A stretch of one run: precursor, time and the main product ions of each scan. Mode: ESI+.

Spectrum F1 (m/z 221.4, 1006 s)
strong (>30%): 196.7 202.1 221.4
medium (5-30%): 73.6 73.6 83.0 87.4 196.6 196.7 196.8 196.8 202.0 202.2
weak (<5%): 87.4 87.4 92.2 184.1 196.6

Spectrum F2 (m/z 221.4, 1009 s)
strong (>30%): 196.7 202.1 221.4
medium (5-30%): 73.6 73.6 83.0 87.4 196.6 196.7 196.8 202.0 202.2
weak (<5%): 87.4 87.5 196.8 196.8 202.0 206.9

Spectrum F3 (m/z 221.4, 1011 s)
strong (>30%): 196.7 202.1 221.4
medium (5-30%): 73.6 83.0 87.4 196.6 196.7 196.8 196.8 202.0 202.2
weak (<5%): 53.4 87.5 100.2 140.6 196.6 211.9

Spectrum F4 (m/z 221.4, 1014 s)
strong (>30%): 196.7 202.1 221.4
medium (5-30%): 73.6 83.0 87.4 196.6 196.8 202.0
weak (<5%): 88.0 164.9 169.5 180.7 184.1

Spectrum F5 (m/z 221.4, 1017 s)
strong (>30%): 196.7 202.1 221.4
medium (5-30%): 73.6 73.6 83.0 87.4 196.6 196.7 196.8 196.8 202.0 202.1 202.2
weak (<5%): 73.6 87.4 196.8 202.1

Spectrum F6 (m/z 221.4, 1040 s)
strong (>30%): 196.7 202.1 221.4
medium (5-30%): 73.6 83.0 87.4 184.0 196.6 196.8 202.0 202.2
weak (<5%): 60.6 78.9 83.6 113.9 143.7 152.2 157.8

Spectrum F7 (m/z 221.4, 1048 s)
strong (>30%): 196.7 202.1 221.4
medium (5-30%): 73.6 83.0 87.4 196.6 196.8 202.0
weak (<5%): 56.0 66.9 86.0 87.4 112.9 128.4 182.7 184.0

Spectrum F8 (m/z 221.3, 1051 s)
strong (>30%): 196.7 202.1 221.3
medium (5-30%): 73.6 87.4 196.8 202.0 202.2
weak (<5%): 58.0 83.0 90.0 105.7 130.5 183.8 201.7

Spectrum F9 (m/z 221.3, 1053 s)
strong (>30%): 196.7 202.1 221.3
medium (5-30%): 73.6 83.0 87.4 196.6 196.8
weak (<5%): 54.0 61.0 67.0 71.7 143.8 150.9 155.9 183.8 184.0 191.8

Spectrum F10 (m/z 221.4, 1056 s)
strong (>30%): 196.7 202.1 221.4
medium (5-30%): 73.6 73.6 83.0 87.4 196.6 196.7 196.8 196.8 202.0 202.2
weak (<5%): 87.5 188.1 201.7 202.1 221.3

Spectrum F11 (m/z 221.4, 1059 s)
strong (>30%): 196.7 202.1 221.4
medium (5-30%): 73.6 83.0 87.4 196.6 196.8 202.0
weak (<5%): 67.9 125.6 129.3 133.3 157.9 184.0 201.2

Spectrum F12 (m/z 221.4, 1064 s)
strong (>30%): 196.7 202.1 221.4
medium (5-30%): 73.6 73.6 83.0 87.4 196.6 196.7 196.8 196.8 202.0 202.1 202.1 202.2
weak (<5%): 73.6 87.5 201.9

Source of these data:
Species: Actinomycetes
Project: T ISH SEVEN STRAIN MODELLING
Accession: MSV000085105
